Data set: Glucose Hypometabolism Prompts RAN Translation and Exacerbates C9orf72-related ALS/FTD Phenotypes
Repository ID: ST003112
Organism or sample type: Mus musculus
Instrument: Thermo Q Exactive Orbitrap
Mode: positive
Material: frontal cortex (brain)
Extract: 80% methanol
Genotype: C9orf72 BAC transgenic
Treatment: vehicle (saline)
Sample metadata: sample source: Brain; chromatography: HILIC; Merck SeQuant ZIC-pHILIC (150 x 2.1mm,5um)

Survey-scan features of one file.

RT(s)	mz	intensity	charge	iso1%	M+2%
689	264.046	4.8e4	-	-	-
689	124.112	4.7e4	-	-	-
689	172.132	4.3e4	-	-	-
689	70.029	2.8e4	-	-	-
689	145.133	2.5e4	-	-	-
689	392.286	2.3e4	-	-	-
689	230.230	2.2e4	-	-	-
690	134.051	2.0e5	-	-	-
690	115.050	1.2e5	-	-	-
690	213.093	8.2e4	-	-	-
690	387.069	7.8e4	-	-	-
690	328.124	6.6e4	-	-	-
690	161.117	6.3e4	-	-	-
690	314.073	5.6e4	-	-	-
690	254.044	5.0e4	-	-	-
690	235.091	4.3e4	-	-	-
690	292.113	2.6e4	-	-	-
691	267.081	1.2e5	-	-	-
691	172.169	7.9e4	-	-	-
691	276.131	7.0e4	-	-	-
691	204.134	7.0e4	-	-	-
691	207.158	6.2e4	-	-	-
691	179.063	5.7e4	-	-	-
691	268.955	5.3e4	-	-	-
691	162.021	5.1e4	-	-	-
691	464.046	2.5e4	-	-	-
692	275.134	1.3e5	-	-	-
692	444.236	1.2e5	-	-	-
692	156.026	1.1e5	-	-	-
692	184.064	1.1e5	-	-	-
692	190.976	8.2e4	-	-	-
692	251.068	7.9e4	-	-	-
692	112.999	7.7e4	-	-	-
692	150.054	6.2e4	-	-	-
692	212.958	5.5e4	-	-	-
692	322.069	4.7e4	-	-	-
692	197.990	4.7e4	-	-	-
692	324.013	4.4e4	-	-	-
692	323.001	2.4e4	-	-	-
692	76.021	2.2e4	-	-	-
